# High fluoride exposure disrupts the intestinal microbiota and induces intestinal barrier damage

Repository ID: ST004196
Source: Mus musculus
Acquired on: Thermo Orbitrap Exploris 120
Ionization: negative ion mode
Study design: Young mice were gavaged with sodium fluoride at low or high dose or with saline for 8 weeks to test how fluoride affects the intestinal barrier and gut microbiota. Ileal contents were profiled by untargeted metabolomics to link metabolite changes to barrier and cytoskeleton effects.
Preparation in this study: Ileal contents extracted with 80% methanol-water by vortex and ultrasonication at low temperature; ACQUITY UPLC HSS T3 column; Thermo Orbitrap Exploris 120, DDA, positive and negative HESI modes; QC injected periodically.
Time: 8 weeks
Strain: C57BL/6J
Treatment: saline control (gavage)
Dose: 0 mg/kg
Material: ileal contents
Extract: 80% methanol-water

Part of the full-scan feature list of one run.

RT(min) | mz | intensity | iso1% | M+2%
3.94 | 365.079 | 6.6e5 | 22 | 38
3.94 | 361.222 | 5.4e5 | - | -
3.94 | 392.098 | 5.2e5 | - | -
3.94 | 240.124 | 4.5e5 | - | -
3.94 | 245.093 | 2.3e6 | 17 | -
3.94 | 270.134 | 8.1e5 | - | -
3.94 | 459.251 | 7.6e5 | - | -
3.95 | 531.261 | 1.5e6 | 37 | -
3.95 | 357.100 | 1.1e6 | 17 | -
3.95 | 543.262 | 1.0e6 | 31 | -
3.95 | 450.285 | 6.4e5 | 33 | -
3.95 | 281.139 | 5.4e5 | - | -
3.95 | 345.170 | 1.0e6 | 17 | -
3.95 | 472.237 | 5.1e5 | - | -
3.95 | 891.474 | 4.5e5 | - | -
3.96 | 607.370 | 2.1e6 | 35 | -
3.96 | 507.258 | 1.3e6 | 29 | -
3.96 | 845.396 | 1.0e6 | - | -
3.96 | 288.127 | 4.6e5 | - | -
3.96 | 597.341 | 1.1e6 | 39 | 47
3.96 | 349.201 | 1.1e6 | - | -
3.97 | 377.196 | 2.8e6 | 23 | -
3.97 | 377.109 | 9.4e5 | - | -
3.97 | 892.484 | 7.4e5 | 41 | -
3.97 | 336.148 | 6.8e5 | - | -
3.97 | 401.083 | 5.5e5 | - | -
3.97 | 380.215 | 4.5e5 | - | -
3.98 | 160.842 | 1.8e6 | - | -
3.98 | 844.393 | 1.7e6 | - | -
3.98 | 483.204 | 1.4e6 | 22 | -
3.98 | 424.277 | 1.3e6 | - | -
3.98 | 533.278 | 1.0e6 | - | -
3.98 | 273.170 | 9.1e5 | - | -
3.98 | 370.132 | 8.0e5 | - | -
3.98 | 555.223 | 7.9e5 | - | -
3.98 | 547.384 | 7.0e5 | - | -
3.98 | 676.335 | 7.0e5 | - | -
3.98 | 185.118 | 6.5e5 | - | -
3.98 | 378.158 | 5.9e5 | - | -
3.98 | 304.614 | 5.1e5 | - | -
3.99 | 195.810 | 1.9e6 | - | -
3.99 | 388.179 | 7.1e5 | - | -
3.99 | 979.267 | 6.2e5 | - | -
3.99 | 286.603 | 4.6e5 | - | -
3.99 | 938.565 | 2.2e6 | 62 | -
3.99 | 294.601 | 1.5e6 | - | -
3.99 | 199.805 | 1.2e6 | - | -
3.99 | 268.155 | 9.5e5 | - | -
3.99 | 557.277 | 8.0e5 | - | -
3.99 | 660.340 | 7.5e5 | - | -
3.99 | 365.068 | 7.4e5 | - | -
3.99 | 305.124 | 6.2e5 | - | -
3.99 | 197.807 | 2.5e6 | - | -
3.99 | 423.111 | 1.3e6 | - | -
3.99 | 330.173 | 1.0e6 | - | -
3.99 | 389.163 | 6.5e5 | - | -
3.99 | 267.090 | 6.1e5 | - | -
4.00 | 513.989 | 9.0e5 | - | -
4.00 | 485.221 | 7.4e5 | - | -
4.00 | 615.331 | 5.9e5 | - | -
4.00 | 482.257 | 5.8e5 | - | -
4.00 | 468.267 | 5.1e5 | - | -
4.00 | 409.095 | 2.4e6 | 25 | -
4.00 | 591.317 | 1.7e6 | - | -
4.00 | 317.150 | 1.1e6 | - | -
4.00 | 117.019 | 7.0e5 | - | -
4.01 | 365.081 | 3.1e6 | - | -
4.01 | 582.271 | 2.0e6 | - | -
4.01 | 783.195 | 1.8e6 | - | -
4.01 | 128.822 | 6.4e5 | - | -
4.01 | 128.572 | 2.9e6 | - | -
4.01 | 332.153 | 1.5e6 | - | -
4.01 | 235.064 | 1.1e6 | - | -
4.01 | 259.955 | 4.5e5 | - | -
4.02 | 614.207 | 1.1e6 | - | -
4.02 | 630.329 | 7.6e5 | - | -
4.02 | 390.158 | 3.4e6 | 20 | -
4.02 | 365.232 | 1.6e6 | - | -
4.02 | 346.168 | 1.4e6 | - | -
4.02 | 589.302 | 5.3e5 | - | -
4.03 | 128.569 | 1.5e6 | - | -
4.03 | 366.084 | 6.4e5 | - | -
4.03 | 514.580 | 1.3e6 | - | -
4.03 | 513.973 | 1.2e6 | - | -
4.03 | 225.061 | 9.4e5 | - | -
4.03 | 561.273 | 8.7e5 | - | -
4.03 | 583.272 | 7.8e5 | - | -
4.04 | 393.100 | 2.4e6 | - | -
4.04 | 369.191 | 1.7e6 | - | -
4.04 | 280.621 | 1.3e6 | - | -
4.04 | 439.106 | 8.0e5 | - | -
4.04 | 662.214 | 7.9e5 | - | -
4.04 | 343.085 | 6.5e5 | - | -
4.04 | 801.206 | 6.5e5 | - | -
4.04 | 487.235 | 1.7e6 | 32 | -
4.04 | 437.253 | 1.1e6 | - | -
4.04 | 677.122 | 5.8e5 | - | -
4.04 | 690.315 | 5.0e5 | - | -
4.05 | 844.392 | 5.3e5 | - | -
4.05 | 643.337 | 3.5e6 | 31 | -
